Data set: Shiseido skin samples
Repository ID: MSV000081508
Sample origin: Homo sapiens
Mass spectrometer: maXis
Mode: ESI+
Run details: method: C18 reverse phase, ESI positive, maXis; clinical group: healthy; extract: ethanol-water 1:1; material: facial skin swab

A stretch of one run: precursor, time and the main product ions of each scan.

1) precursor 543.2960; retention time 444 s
strong, 15-100%	423.341 543.294
weak, 0-15%	123.041 131.088 163.077 190.130 191.185 311.157 325.172 329.724 330.966 335.174 337.229 363.246 365.257 381.294 424.343 451.917 453.939 481.337 496.808 516.992 519.005 525.380 528.478 540.378 540.457 541.436

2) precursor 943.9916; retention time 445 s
strong, 15-100%	601.311 943.991
weak, 0-15%	177.112 193.122 234.107 263.153 309.070 323.257 351.190 367.176 384.809 398.275 476.299 478.155 485.271 488.770 519.251 543.286 551.265 561.282 592.751 600.515 609.593 846.489 874.818 901.419 913.005 940.627

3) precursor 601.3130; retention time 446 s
strong, 15-100%	315.099 599.416 601.310
weak, 0-15%	179.069 233.087 259.037 278.946 283.262 291.170 313.276 397.164 443.176 471.172 472.180 475.189 489.171 499.253 499.336 501.257 503.960 527.233 540.264 543.309 545.249 561.874 596.796 598.374 598.400

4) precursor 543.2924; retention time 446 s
strong, 15-100%	423.343 424.351 543.291
weak, 0-15%	121.060 147.080 193.085 228.204 231.098 241.103 247.166 265.220 275.206 303.196 325.266 363.200 365.304 365.345 433.938 443.061 446.301 453.276 453.375 507.355 533.308 540.254 540.361 541.138 541.380

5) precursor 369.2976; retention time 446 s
strong, 15-100%	185.135 367.279 369.293
weak, 0-15%	107.080 147.063 204.018 236.042 311.207 349.172

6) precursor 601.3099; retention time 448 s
strong, 15-100%	370.680 598.418 599.409 601.309
weak, 0-15%	157.123 166.090 179.066 243.075 251.234 275.217 288.701 297.060 309.273 311.162 325.272 345.279 346.212 357.206 372.182 372.852 393.207 399.246 416.234 448.314 449.219 562.088 587.177 598.452

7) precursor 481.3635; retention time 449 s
strong, 15-100%	80.955 90.976 144.102 157.082 181.028 185.115 207.101 221.086 239.189 240.917 275.081 307.201 319.147 327.210 328.840 353.914 410.807 412.813 441.121 442.327 442.393 444.345 465.338 479.124 479.328 481.363
weak, 0-15%	155.101 227.210

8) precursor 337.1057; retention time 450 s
strong, 15-100%	107.965 337.104
weak, 0-15%	229.141 335.228

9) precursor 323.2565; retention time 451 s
strong, 15-100%	235.166 283.259 323.257
weak, 0-15%	109.023 199.137 240.879 277.207 280.846 291.918 300.905 305.095 305.288 319.369

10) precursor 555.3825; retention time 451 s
strong, 15-100%	555.387
weak, 0-15%	87.044 117.087 156.088 168.113 221.140 241.248 249.148 286.236 301.192 313.305 337.219 337.800 339.257 343.219 371.237 383.788 434.323 436.270 496.343 500.184 530.480 533.106 537.441 538.491 539.411 543.319 553.391

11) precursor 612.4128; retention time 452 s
strong, 15-100%	612.414
weak, 0-15%	108.088 141.166 158.993 186.125 200.099 215.143 244.168 249.106 273.104 283.265 283.892 303.209 311.307 313.251 328.174 389.256 390.257 404.256 421.178 424.096 425.335 445.272 447.299 451.334 487.329 495.361 563.372

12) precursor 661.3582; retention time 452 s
strong, 15-100%	99.080 133.087 661.361
weak, 0-15%	89.062 139.041 177.107 196.122 213.008 296.980 347.233 369.210 377.096 387.843 407.262 429.280 437.334 458.825 465.379 466.826 510.268 525.293 532.804 542.671 549.335 629.448 642.708 658.969 659.458

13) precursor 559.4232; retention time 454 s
strong, 15-100%	559.416
weak, 0-15%	101.068 117.092 183.097 254.131 271.171 287.287 297.137 311.290 319.119 321.246 333.198 340.106 367.288 377.196 412.317 440.986 444.869 445.294 469.364 500.322 506.299 507.748 515.321 538.421 545.923 547.644

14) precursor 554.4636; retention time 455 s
strong, 15-100%	135.973 180.913 184.073 227.236 235.150 253.166 285.282 302.269 309.187 311.217 313.112 376.183 417.206 430.380 471.364 472.375 486.043 495.109 504.824 533.409 537.438 538.439 539.431 540.997 549.517 551.323 551.355 554.462

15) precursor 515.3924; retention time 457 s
strong, 15-100%	513.357 515.392
weak, 0-15%	111.077 180.071 193.082 211.159 215.124 259.157 287.092 311.678 314.182 319.125 327.257 371.255 372.249 386.383 387.221 387.238 391.113 443.340 448.103 464.360 467.819 481.355 485.338 486.350 490.175 490.918

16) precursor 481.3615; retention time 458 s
strong, 15-100%	481.358
weak, 0-15%	135.086 180.181 209.126 223.121 231.134 257.204 260.175 281.174 283.296 284.266 295.198 311.193 323.309 329.225 383.342 398.320 399.281 411.219 411.323 427.373 427.883 435.322 458.184 465.184 479.314 479.343 479.373

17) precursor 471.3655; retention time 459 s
strong, 15-100%	471.367
weak, 0-15%	93.069 103.093 111.075 112.087 249.102 321.261 330.052 333.899 334.269 361.301 366.841 404.238 411.216 411.362 412.203 415.225 423.773 451.328 455.328 455.369 468.341 469.351

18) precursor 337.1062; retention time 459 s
strong, 15-100%	140.996 175.124

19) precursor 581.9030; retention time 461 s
strong, 15-100%	89.060 95.047 110.078 133.090 177.114 189.172 211.143 214.011 257.152 267.127 267.199 271.230 283.171 301.131 309.181 311.295 312.765 361.033 365.302 366.305 439.240 442.339 445.258 501.358 515.358 515.809 571.913 579.934

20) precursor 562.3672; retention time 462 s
strong, 15-100%	485.377 562.369
weak, 0-15%	85.100 157.102 163.148 177.120 188.104 191.147 199.089 207.134 214.168 224.126 251.123 267.156 309.278 311.293 328.914 376.888 401.194 445.796 526.724 551.379 559.367 559.412 559.886 560.140 560.352 560.388

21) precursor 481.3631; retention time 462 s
strong, 15-100%	479.328 481.360
weak, 0-15%	101.069 165.088 210.122 213.075 264.901 269.997 325.321 341.152 369.191 393.057 397.307 398.336 412.877 421.297 423.298 429.073 456.275 465.366 475.357 479.249

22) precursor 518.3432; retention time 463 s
strong, 15-100%	518.344
weak, 0-15%	89.057 97.112 113.140 131.087 133.087 161.057 177.107 188.152 189.112 191.084 216.959 232.129 243.086 284.177 309.201 309.273 317.175 323.209 377.207 395.731 420.228 486.326 507.353 508.509 515.352 515.380 516.401

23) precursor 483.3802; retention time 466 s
strong, 15-100%	481.356 483.381
weak, 0-15%	89.058 97.099 117.095 123.119 133.083 137.135 155.034 167.107 176.066 189.113 192.015 241.242 254.134 265.216 339.233 342.842 347.211 362.228 365.242 371.107 384.332 421.245 435.104 452.804 475.994 481.307

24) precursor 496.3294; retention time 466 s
strong, 15-100%	177.191 226.256 239.159 241.064 243.126 259.171 313.280 320.194 329.230 366.743 397.323 399.240 439.263 439.376 494.329 496.328
weak, 0-15%	173.014 197.153 253.073 362.854 401.286 410.305 435.227 439.302 452.756 481.359 492.796

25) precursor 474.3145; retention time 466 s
strong, 15-100%	474.322
weak, 0-15%	89.058 133.086 145.110 171.027 189.046 190.964 237.134 250.071 298.158 302.892 309.290 313.276 327.227 377.235 378.215 397.298 397.326 397.759 413.182 413.284 421.338 442.320 459.356 463.841 464.331 471.785 472.377

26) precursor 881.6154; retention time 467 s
strong, 15-100%	881.613
weak, 0-15%	255.116 280.308 310.197 335.147 353.243 375.255 387.221 406.679 407.325 421.240 438.771 467.311 475.903 519.266 524.356 533.275 533.961 627.448 641.940 686.980 756.127 775.895 877.675 878.667 878.736 879.649 879.907

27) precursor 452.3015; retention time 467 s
strong, 15-100%	89.058 107.072 188.104 297.066 357.361 414.334 452.304
weak, 0-15%	147.122 194.074 211.146 230.138 298.112 327.204 329.179 345.081 375.343 422.332 427.033 429.662 435.232 437.226 438.807 449.799

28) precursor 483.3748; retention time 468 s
strong, 15-100%	481.365 483.376
weak, 0-15%	125.096 126.096 142.980 155.068 204.176 240.917 300.780 354.192 402.799 438.218 444.719 479.739 481.139 481.302

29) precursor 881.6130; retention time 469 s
strong, 15-100%	747.495 881.621
weak, 0-15%	97.099 153.053 163.112 215.091 222.827 239.155 249.189 255.119 284.815 365.130 381.269 399.317 444.264 453.255 455.360 491.198 525.386 577.327 713.371 748.517 815.003 819.583 847.345 848.775 878.572 879.601

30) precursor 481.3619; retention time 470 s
strong, 15-100%	101.082 189.125 271.268 481.360
weak, 0-15%	83.052 95.082 178.047 222.910 225.106 229.140 245.788 257.076 279.214 297.089 324.984 386.840 412.936 419.274 443.841 465.102 479.324 479.357
